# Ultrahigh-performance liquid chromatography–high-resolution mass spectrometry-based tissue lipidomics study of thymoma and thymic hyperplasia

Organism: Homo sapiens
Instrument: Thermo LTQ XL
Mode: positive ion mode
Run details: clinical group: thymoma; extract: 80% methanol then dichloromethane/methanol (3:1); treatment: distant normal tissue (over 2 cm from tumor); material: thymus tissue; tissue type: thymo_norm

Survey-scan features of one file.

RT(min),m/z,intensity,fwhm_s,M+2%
1.26,121.122,1.5e5,7,-
1.26,284.295,1.3e5,8,-
1.35,102.127,4.3e5,5,-
1.35,121.122,1.2e5,6,-
1.37,177.034,1.2e5,14,-
1.39,102.127,5.0e5,4,-
1.39,558.437,4.1e5,8,2
1.41,466.329,2.0e5,8,-
1.42,132.102,1.1e5,24,-
1.46,298.311,1.6e5,8,-
1.46,118.086,1.1e5,18,-
1.48,102.127,5.2e5,4,-
1.60,167.013,1.2e5,23,-
1.64,284.295,2.7e5,10,1
1.64,567.582,1.3e5,7,3
1.65,593.598,2.8e5,8,4
1.65,406.329,1.1e5,13,-
1.67,310.311,4.3e5,13,1
1.67,189.102,7.4e4,17,-
1.69,619.614,2.3e5,13,3
1.72,391.285,2.5e5,18,-
1.78,102.127,5.4e5,19,-
1.80,186.044,1.1e5,99,-
1.81,102.127,4.6e5,6,-
1.81,118.086,1.0e5,14,-
1.83,167.013,1.3e5,14,-
1.85,312.326,9.7e4,12,-
1.90,177.034,1.2e5,42,-
1.96,174.160,8.8e4,86,-
1.99,102.127,5.3e5,13,-
2.03,118.086,1.0e5,16,-
2.05,102.127,5.3e5,3,-
2.08,102.127,5.5e5,4,-
2.10,167.013,1.3e5,6,-
2.16,177.034,1.2e5,12,-
2.18,132.102,9.7e4,10,-
2.19,102.127,5.3e5,7,-
2.21,542.432,9.2e4,11,2
2.23,167.013,1.3e5,33,-
2.29,102.127,5.7e5,8,-
2.30,121.122,8.4e4,21,-
2.32,326.342,1.3e5,13,-
2.32,118.086,1.0e5,17,-
2.34,102.127,5.5e5,10,-
2.43,132.102,9.7e4,8,-
2.43,174.160,8.9e4,45,-
2.52,102.127,5.6e5,12,-
2.52,177.034,1.2e5,24,-
2.52,118.086,1.1e5,23,-
2.58,102.127,4.7e5,5,-
2.67,675.678,1.2e6,13,8
2.67,132.102,1.0e5,11,-
2.69,338.342,8.8e5,14,1
2.69,355.369,1.0e5,12,-
2.69,121.122,8.9e4,11,-
2.72,102.127,4.3e5,5,-
2.79,177.034,1.2e5,9,-
2.83,102.127,4.9e5,7,-
2.85,118.086,9.1e4,6,-
2.92,550.393,1.7e5,13,3
2.94,102.127,5.2e5,5,-
2.94,177.034,1.2e5,12,-
3.08,488.395,1.4e5,13,2
3.08,186.044,1.0e5,31,-
3.08,174.160,8.9e4,34,-
3.10,516.426,2.2e5,14,2
3.10,167.013,1.2e5,8,-
3.15,102.127,5.3e5,5,-
3.21,177.034,1.2e5,13,-
3.23,102.127,5.3e5,4,-
3.23,121.122,8.3e4,5,-
3.28,102.127,5.7e5,10,-
3.28,118.086,1.1e5,12,-
3.39,177.034,1.2e5,4,-
3.39,118.086,1.0e5,4,-
3.39,132.102,9.1e4,3,-
3.45,102.127,5.8e5,3,-
3.46,167.013,1.1e5,7,-
3.50,121.122,8.7e4,8,-
3.52,102.127,5.8e5,5,-
3.55,132.102,8.8e4,9,-
3.63,132.102,9.5e4,4,-
3.65,177.034,1.2e5,28,-
3.68,167.013,1.1e5,146,-
3.74,102.127,5.8e5,17,-
3.79,121.122,9.4e4,22,-
3.85,102.127,5.8e5,18,-
3.86,118.086,1.0e5,25,-
3.88,429.375,4.2e5,15,1
3.99,431.353,4.0e5,14,2
3.99,476.410,3.9e5,14,2
4.02,118.086,9.6e4,9,-
4.04,132.102,9.5e4,23,-
4.06,445.368,1.0e5,16,-
4.10,121.122,1.3e5,6,-
4.17,102.127,5.8e5,4,-
4.20,512.504,4.7e5,14,3
4.22,102.127,6.2e5,6,-
4.22,174.160,1.0e5,63,-
4.25,118.086,9.5e4,11,-
4.34,102.127,6.0e5,11,-
4.34,462.147,1.4e5,15,10
4.34,121.122,1.4e5,5,-
4.43,177.034,1.1e5,15,-
4.48,102.127,6.0e5,11,-
4.52,516.426,2.8e5,13,2
4.52,174.160,9.2e4,9,-
4.54,544.458,3.4e5,13,3
4.63,102.127,5.9e5,15,-
4.63,132.102,8.8e4,16,-
4.66,121.122,1.5e5,13,-
4.71,675.546,1.0e6,15,5
4.75,102.127,5.5e5,5,-
4.78,102.127,5.8e5,4,-
4.80,118.086,9.7e4,8,-
4.82,102.127,5.8e5,4,-
4.89,121.122,1.5e5,14,-
4.90,102.127,5.9e5,4,-
4.90,132.102,9.3e4,16,-
4.92,118.086,1.0e5,11,-
4.97,102.127,5.9e5,4,-
5.01,102.127,6.1e5,4,-
5.06,1153.721,7.8e4,4,14
5.08,830.572,3.8e5,8,-
5.08,754.538,8.2e4,21,-
5.09,701.562,1.8e6,9,6
5.09,102.127,6.7e5,6,-
5.13,102.127,6.6e5,5,-
5.14,731.544,5.5e5,15,2
5.14,237.092,1.7e5,303,-
5.14,121.122,1.6e5,16,-
5.14,311.014,1.0e5,20,-
5.16,384.348,2.6e6,65,2
5.16,338.342,4.5e5,15,1
5.16,114.066,8.3e4,145,-
5.17,406.330,4.7e5,13,1
5.17,189.102,1.5e5,18,-
5.17,177.034,1.3e5,98,-
5.19,730.541,1.4e6,16,-
5.19,431.352,1.4e5,12,-
5.21,416.365,3.3e5,14,2
5.22,677.560,1.2e5,13,-
5.25,118.086,1.1e5,73,-
5.27,102.127,6.8e5,4,-
5.27,429.374,4.9e5,20,2
5.28,806.573,4.1e6,15,12
5.32,756.557,2.5e6,30,8
5.32,102.127,7.2e5,4,-
5.33,780.557,2.0e6,15,-
5.36,876.562,3.0e5,17,-
5.39,102.127,6.6e5,5,-
5.41,689.562,2.7e6,15,8
5.43,102.127,6.5e5,6,-
5.44,121.122,1.9e5,13,-
5.49,102.127,6.5e5,5,-
5.51,782.572,3.3e6,16,11
5.52,102.127,6.0e5,4,-
5.56,429.406,1.5e6,53,-
5.57,902.579,5.8e5,18,-
5.57,852.562,3.1e5,13,7
5.60,540.535,2.0e5,14,3
5.62,430.409,4.0e5,46,-
5.62,764.523,7.7e4,17,8
5.64,768.555,1.1e5,15,-
5.67,878.579,7.8e5,16,7
5.70,537.166,1.1e5,17,-
5.72,102.127,5.5e5,40,-
5.73,720.574,9.1e4,14,-
5.75,536.166,3.2e5,19,-
5.78,719.572,3.1e5,14,-
5.80,430.381,7.5e5,15,1
5.80,429.375,5.3e5,14,-
5.80,760.514,2.8e5,16,6
5.81,445.368,9.5e5,15,2
5.85,121.122,1.8e5,8,-
5.85,572.489,1.5e5,12,3
5.86,544.457,2.1e5,12,3
5.91,121.122,1.9e5,9,-
5.93,806.573,7.1e6,15,17
5.93,744.556,5.9e5,15,6
5.97,809.585,8.3e4,15,-
5.97,740.523,7.6e4,15,-
6.01,832.587,4.6e5,12,8
6.06,121.122,1.8e5,4,-
6.06,510.488,1.2e5,6,-
6.13,703.602,1.5e5,15,11
6.13,703.620,1.1e5,4,15
6.17,703.578,2.5e7,21,11
6.17,725.556,2.1e5,14,-
6.21,703.530,8.0e4,15,-
6.21,703.629,8.0e4,14,10
6.21,703.519,7.5e4,16,-
6.21,766.574,7.4e4,18,11
6.23,706.540,2.0e6,17,4
6.23,862.624,8.8e4,18,-
6.23,704.557,8.5e4,14,16
6.26,536.504,1.1e5,16,4
6.29,764.524,2.6e5,16,-
6.29,703.636,8.5e4,16,-
6.36,804.550,7.9e4,17,-
6.38,782.572,2.1e7,18,-
6.38,722.512,8.1e4,18,-
6.40,121.122,2.1e5,58,-
6.41,748.528,9.7e4,24,-
6.41,782.618,8.3e4,5,-
6.43,765.527,7.6e4,18,-
6.46,782.603,1.5e5,16,-
6.47,732.556,4.4e6,22,9
6.47,729.592,7.8e5,20,-
6.47,785.579,2.9e5,16,-
6.47,782.539,1.2e5,7,14
6.50,808.587,4.8e6,20,11
6.50,782.612,9.8e4,18,22
6.53,102.127,3.3e5,9,-
6.56,790.573,1.7e5,14,-
6.65,758.615,1.9e5,11,24
6.65,759.537,1.2e5,13,-
6.67,758.544,3.0e5,9,-
6.67,758.623,1.7e5,22,17
6.67,759.606,1.6e5,12,28
6.67,758.507,1.6e5,12,8
6.67,758.520,1.5e5,19,12
6.67,758.641,1.1e5,21,-
6.68,834.600,2.0e5,21,14
6.70,758.572,5.0e7,22,12
6.71,836.543,4.1e5,18,9
6.73,758.493,7.6e4,17,-
6.76,758.532,2.6e5,5,-
6.79,780.550,1.5e5,21,-
6.80,740.525,7.7e5,18,-
6.82,759.542,1.2e5,11,-
6.88,100.512,9.6e4,4,-
6.89,758.545,2.5e5,12,-
6.90,759.611,1.1e5,16,-
6.95,904.594,3.1e6,20,8
6.95,100.512,1.7e5,18,-
6.95,758.537,1.2e5,12,-
6.95,100.623,7.8e4,7,-
6.96,766.539,3.0e5,20,-
7.00,705.592,2.9e6,22,6
7.06,748.531,1.4e6,20,5
7.06,818.604,8.0e4,23,-
7.12,767.579,1.7e6,21,-
7.12,717.592,7.7e5,20,6
7.15,720.555,8.0e5,21,-
7.16,784.586,9.1e6,43,12
7.16,766.576,3.5e6,22,-
7.18,716.524,1.0e6,19,5
7.18,102.127,3.1e5,7,-
7.18,774.543,2.3e5,21,9
7.19,762.528,1.2e5,23,-
7.22,721.558,2.9e5,20,-
7.24,792.591,6.3e5,20,9
7.25,716.558,1.5e5,24,7
7.28,742.542,5.8e5,18,5
7.30,880.590,1.6e5,17,-
7.30,838.558,1.1e5,22,-
7.31,812.545,7.5e5,23,-
7.31,102.127,3.6e5,6,-
7.33,796.585,4.2e5,18,-
7.34,610.185,9.1e5,19,29
7.36,813.547,2.9e5,22,-
7.38,746.571,6.0e5,20,-
7.39,429.405,8.4e5,56,-
7.39,102.127,3.9e5,8,-
7.51,742.577,6.0e6,24,-
7.56,794.607,1.5e6,24,-
7.56,102.127,3.2e5,6,-
7.58,788.546,1.5e6,27,7
7.59,102.127,3.7e5,19,-
7.64,768.592,3.1e6,29,9
7.67,795.610,6.9e5,22,-
7.67,121.122,2.2e5,6,-
7.68,724.530,5.6e6,23,11
7.68,772.587,1.2e6,21,7
7.73,834.603,2.5e6,21,9
7.75,810.603,1.3e6,22,-
7.76,121.122,2.1e5,11,-
7.79,750.545,2.4e6,24,-
7.79,812.606,9.8e4,22,-
7.82,663.454,1.6e5,18,7
7.84,680.482,1.8e6,19,6
7.84,708.514,9.7e5,19,6
7.84,752.550,1.9e5,20,-
7.87,121.122,2.2e5,16,-
7.87,582.509,1.3e5,13,5
7.88,744.591,1.9e6,20,-
7.90,102.127,3.7e5,6,-
7.90,746.596,9.8e4,19,-
7.96,770.606,9.5e5,18,5
7.96,338.342,7.9e4,62,-
7.98,385.351,4.1e5,76,-
7.99,745.595,6.9e5,19,-
7.99,102.127,3.5e5,5,-
8.01,608.525,1.2e5,8,7
8.02,583.577,9.0e4,7,7
8.04,776.558,9.6e4,21,-
8.05,538.520,1.6e6,10,4
8.13,700.530,4.4e6,23,8
8.13,756.550,8.1e4,11,-
8.15,734.572,2.2e7,23,11
8.16,102.127,2.7e5,15,-
8.18,814.559,2.4e5,23,-
8.19,731.609,5.4e6,24,7
8.24,734.609,9.3e4,13,-
8.27,726.546,1.3e6,40,-
8.27,760.553,1.5e5,13,-
8.28,792.553,2.6e5,21,9
8.31,760.587,3.2e7,28,12
8.33,734.549,8.9e4,13,-
8.38,758.626,8.0e4,30,-
8.38,760.518,7.4e4,21,16
8.40,810.603,1.4e7,25,13
8.40,760.553,2.2e5,11,13
8.40,761.616,1.0e5,16,-
8.41,760.626,1.4e5,23,-
8.44,836.616,3.9e5,24,-
8.49,761.626,8.4e4,18,-
8.53,760.541,8.0e4,18,-
8.55,757.624,1.9e5,29,-
8.55,760.556,1.9e5,8,-
8.55,810.567,8.9e4,7,-
8.55,761.617,8.2e4,5,-
8.58,810.639,1.0e5,19,-
8.62,102.127,2.9e5,18,-
8.62,634.540,2.2e5,22,-
8.79,787.641,9.0e4,12,-
8.80,786.603,2.8e7,29,13
8.85,738.544,2.5e5,23,-
8.89,121.122,2.2e5,58,-
8.89,787.569,9.7e4,14,11
8.89,786.555,7.4e4,16,-
8.91,840.574,1.6e5,29,-
8.91,808.581,1.2e5,31,-
8.91,809.651,1.2e5,43,15
8.91,786.532,8.0e4,22,-
8.95,718.540,1.1e6,25,-
9.00,768.557,3.5e6,26,8
9.01,786.630,2.2e5,21,-
9.01,786.573,2.0e5,19,-
9.01,786.541,7.6e4,23,-
9.06,794.567,7.7e4,23,-
9.07,102.127,3.4e5,5,-
9.12,121.122,2.3e5,13,-
9.15,733.623,5.1e5,25,-
9.15,796.620,8.2e4,26,-
9.20,786.570,8.6e4,15,-
9.21,102.127,3.5e5,4,-
9.24,121.122,2.1e5,6,-
9.27,718.576,1.4e6,28,-
9.27,102.127,3.7e5,6,-
9.32,776.561,7.9e5,25,5
9.35,714.544,1.7e5,24,-
9.35,836.616,1.7e5,23,-
9.36,684.204,5.0e5,22,25
9.38,752.561,9.5e5,26,6
9.38,720.581,8.1e4,19,-
9.40,744.590,1.9e6,29,-
9.40,791.564,1.2e6,37,-
9.40,748.587,4.5e5,26,-
9.40,102.127,3.5e5,10,-
9.43,794.606,3.7e5,26,5
9.44,745.620,1.4e5,26,10
9.46,812.618,3.4e6,27,10
9.46,790.561,2.6e6,39,-
9.46,744.559,2.2e6,27,7
9.46,121.122,2.2e5,4,-
9.47,792.566,2.2e5,33,-
9.50,121.122,2.2e5,4,-
9.53,102.127,3.7e5,5,-
9.60,774.603,5.9e5,28,7
9.69,720.592,1.3e6,30,-
9.74,102.127,3.9e5,10,-
9.89,746.608,1.6e6,34,6
9.89,796.622,4.5e5,29,7
9.89,584.525,1.3e5,25,5
9.91,770.608,1.1e6,30,-
9.91,121.122,2.1e5,9,-
9.93,102.127,4.5e5,21,-
10.04,121.122,2.2e5,9,-
10.12,770.571,2.5e5,26,7
10.16,752.561,4.6e6,29,11
10.16,550.555,1.5e5,11,4
10.18,702.545,1.9e6,29,7
10.18,778.575,3.4e5,25,6
10.20,839.636,1.7e5,26,-
10.24,838.633,4.4e5,26,-
10.27,102.127,4.3e5,14,-
10.39,639.575,1.0e5,23,-
10.42,610.542,2.3e6,26,6
10.42,772.622,3.7e5,29,8
10.42,615.496,2.2e5,12,4
10.42,631.470,2.2e5,11,3
10.43,638.572,3.3e5,14,-
10.53,102.127,4.3e5,13,-
10.53,121.122,2.2e5,15,-
10.56,636.557,1.5e6,26,3
10.56,664.588,2.5e5,11,-
10.58,121.122,2.0e5,5,-
10.59,102.127,4.3e5,16,-
